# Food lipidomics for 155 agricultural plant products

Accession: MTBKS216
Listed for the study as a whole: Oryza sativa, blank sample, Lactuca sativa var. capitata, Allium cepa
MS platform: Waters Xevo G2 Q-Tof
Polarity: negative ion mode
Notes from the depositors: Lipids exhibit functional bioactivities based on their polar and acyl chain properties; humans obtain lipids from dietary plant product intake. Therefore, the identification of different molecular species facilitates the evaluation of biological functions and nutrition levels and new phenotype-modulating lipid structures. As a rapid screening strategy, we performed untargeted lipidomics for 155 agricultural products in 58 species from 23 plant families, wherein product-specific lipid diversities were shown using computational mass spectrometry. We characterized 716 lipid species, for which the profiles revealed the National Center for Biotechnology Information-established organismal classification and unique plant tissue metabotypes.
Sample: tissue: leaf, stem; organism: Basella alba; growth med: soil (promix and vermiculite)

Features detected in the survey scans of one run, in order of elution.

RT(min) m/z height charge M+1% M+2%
3.97 771.512 3.3e2 - - -
3.97 1502.074 3.0e2 - - -
4.01 807.523 2.3e2 - - -
4.05 1461.023 4.7e2 - - -
4.05 733.506 4.1e2 - - -
4.11 865.557 4.6e2 - - -
4.11 700.500 3.4e2 - - -
4.11 889.574 2.3e2 - - -
4.13 726.512 4.9e2 - - -
4.13 299.204 3.8e2 - - -
4.15 725.511 2.9e2 - - -
4.15 142.880 2.7e2 - - -
4.15 1580.116 2.2e2 - - -
4.15 182.839 2.1e2 - - -
4.17 760.519 4.0e2 - - -
4.17 144.883 2.9e2 - - -
4.19 661.485 6.4e2 - - -
4.22 1500.074 7.8e2 - - -
4.22 728.522 7.4e2 - - -
4.22 1527.069 6.2e2 - - -
4.22 1582.127 6.0e2 - - -
4.22 738.500 3.0e2 - - -
4.22 839.570 2.4e2 - - -
4.25 1586.157 3.4e2 - - -
4.28 1586.131 4.0e2 - - -
4.31 843.597 5.8e2 - - -
4.31 820.540 5.2e2 - - -
4.34 866.564 5.8e2 1 72 -
4.37 180.840 6.4e2 - - -
4.37 100.934 6.0e2 - - -
4.37 553.472 4.7e2 - - -
4.37 819.535 3.4e2 - - -
4.38 839.565 5.9e2 - - -
4.38 1583.136 4.3e2 - - -
4.38 776.547 3.3e2 - - -
4.41 158.973 4.7e2 - - -
4.41 754.560 4.2e2 - - -
4.41 299.203 3.2e2 - - -
4.41 739.537 2.8e2 - - -
4.43 838.571 5.7e2 - - -
4.45 1471.080 5.7e2 - - -
4.48 1497.101 6.4e2 - - -
4.51 1013.530 6.4e2 - - -
4.51 995.519 3.9e2 - - -
4.51 975.529 3.6e2 - - -
4.54 180.843 7.3e2 - - -
4.58 1502.116 4.6e2 - - -
4.60 852.593 5.9e2 - - -
4.62 1529.123 6.0e2 1 25 -
4.62 822.557 4.1e2 - - -
4.64 478.428 2.2e2 - - -
4.66 1588.159 4.8e2 - - -
4.68 840.584 6.7e2 - - -
4.68 1555.137 2.5e2 - - -
4.69 842.596 4.8e2 - - -
4.70 695.488 4.1e2 - - -
4.70 839.599 3.2e2 - - -
4.70 756.573 2.9e2 - - -
4.70 136.050 2.3e2 - - -
4.72 945.646 5.1e2 - - -
4.72 693.447 4.3e2 - - -
4.72 874.608 4.1e2 - - -
4.72 691.431 2.8e2 - - -
4.72 814.548 2.7e2 - - -
4.72 124.053 2.4e2 - - -
4.72 1011.516 2.3e2 - - -
4.73 1008.645 5.2e2 - - -
4.73 872.600 2.2e2 - - -
4.75 990.531 7.1e2 - - -
4.75 299.208 3.5e2 - - -
4.75 995.502 2.5e2 - - -
4.76 943.498 6.5e2 - - -
4.76 942.478 6.0e2 - - -
4.76 842.614 4.4e2 - - -
4.76 1013.520 2.2e2 - - -
4.78 941.489 6.5e2 - - -
4.78 1067.494 6.4e2 1 39 -
4.79 821.566 6.6e2 - - -
4.79 781.584 6.2e2 - - -
4.79 873.582 3.1e2 - - -
4.79 199.808 2.8e2 - - -
4.79 130.042 2.4e2 - - -
4.80 871.584 2.8e2 - - -
4.81 803.568 5.5e2 - - -
4.81 1010.531 4.7e2 - - -
4.81 671.472 4.2e2 - - -
4.81 882.553 3.9e2 - - -
4.81 144.882 3.8e2 - - -
4.81 101.935 2.9e2 - - -
4.81 778.568 2.6e2 - - -
4.81 670.448 2.3e2 - - -
4.82 898.581 2.8e2 - - -
4.83 590.529 7.5e2 1 36 -
4.83 842.599 4.7e2 - - -
4.83 742.548 4.0e2 - - -
4.84 794.559 7.0e2 - - -
4.84 879.549 6.4e2 - - -
4.84 544.525 5.4e2 - - -
4.84 195.812 4.8e2 - - -
4.84 814.565 3.3e2 - - -
4.84 714.500 2.5e2 - - -
4.85 180.843 6.3e2 - - -
4.86 695.465 4.8e2 - - -
4.86 872.580 3.0e2 - - -
4.86 716.516 2.9e2 - - -
4.86 106.043 2.7e2 - - -
4.86 123.059 2.3e2 - - -
4.87 199.804 4.2e2 - - -
4.87 159.978 2.1e2 - - -
4.87 843.582 7.1e2 - - -
4.87 814.556 5.6e2 - - -
4.88 857.603 6.7e2 - - -
4.88 1007.637 5.2e2 - - -
4.88 693.460 4.9e2 - - -
4.88 137.011 2.4e2 - - -
4.88 743.548 2.5e2 - - -
4.89 671.471 7.1e2 - - -
4.89 795.580 2.5e2 - - -
4.90 671.460 7.3e2 - - -
4.90 803.576 3.2e2 - - -
4.90 747.581 2.7e2 - - -
4.90 812.553 2.4e2 - - -
4.90 758.603 2.2e2 - - -
4.91 870.598 6.3e2 1 56 -
4.91 197.809 6.0e2 - - -
4.91 815.570 5.7e2 - - -
4.91 970.545 5.2e2 - - -
4.91 872.583 3.2e2 - - -
4.91 806.587 6.5e2 - - -
4.91 826.568 4.7e2 - - -
4.91 814.568 4.2e2 - - -
4.91 841.581 3.8e2 - - -
4.91 714.500 3.0e2 - - -
4.91 691.439 2.9e2 - - -
4.91 747.517 2.5e2 - - -
4.91 874.597 3.1e2 - - -
4.91 670.445 2.6e2 - - -
4.92 803.558 3.0e2 - - -
4.92 947.586 3.0e2 - - -
4.93 1532.135 3.2e2 - - -
4.93 928.667 2.1e2 - - -
4.94 320.714 4.0e2 - - -
4.94 835.618 2.8e2 - - -
4.94 142.886 2.5e2 - - -
4.94 974.526 2.9e2 - - -
4.95 850.592 6.6e2 1 28 -
4.95 954.511 2.4e2 - - -
4.96 800.545 3.6e2 - - -
4.96 900.596 3.5e2 - - -
4.96 898.590 3.0e2 - - -
4.97 670.459 3.3e2 - - -
4.98 802.554 7.1e2 - - -
4.98 850.603 6.0e2 1 31 -
4.98 823.585 5.2e2 - - -
4.98 975.710 4.0e2 - - -
4.99 946.593 4.3e2 - - -
4.99 789.618 3.0e2 - - -
4.99 825.595 2.6e2 - - -
4.99 716.527 2.6e2 - - -
5.00 772.581 7.4e2 - - -
5.00 840.576 3.5e2 - - -
5.00 995.542 2.6e2 - - -
5.00 742.538 2.2e2 - - -
5.01 974.701 7.8e2 - - -
5.01 691.432 6.1e2 - - -
5.01 950.670 4.5e2 1 55 -
5.01 692.446 3.8e2 - - -
5.01 966.565 2.9e2 - - -
5.01 768.554 2.5e2 - - -
5.02 826.550 3.3e2 - - -
5.02 876.618 3.2e2 - - -
5.03 199.808 5.4e2 - - -
5.03 121.041 3.1e2 - - -
5.03 180.841 7.3e2 - - -
5.03 841.590 4.2e2 - - -
5.03 1014.525 3.3e2 - - -
5.03 794.558 3.2e2 - - -
5.03 901.604 2.8e2 - - -
5.03 806.591 3.2e2 - - -
5.03 1012.559 2.5e2 - - -
5.04 1044.697 3.1e2 - - -
5.05 972.533 4.0e2 - - -
5.05 860.633 3.6e2 - - -
5.05 871.615 2.6e2 - - -
5.06 197.811 7.0e2 - - -
5.06 1011.542 3.6e2 - - -
5.06 670.458 3.5e2 - - -
5.06 219.845 2.5e2 - - -
5.06 824.574 3.3e2 - - -
5.07 1043.686 3.9e2 - - -
5.07 884.573 2.4e2 - - -
5.07 816.568 2.3e2 - - -
5.07 1022.527 2.2e2 - - -
5.08 1007.844 3.3e2 - - -
5.08 840.570 3.2e2 - - -
5.08 827.567 2.6e2 - - -
5.08 322.716 2.2e2 - - -
5.09 587.442 5.0e2 1 57 -
5.09 637.508 4.5e2 - - -
5.09 664.256 4.5e2 1 32 -
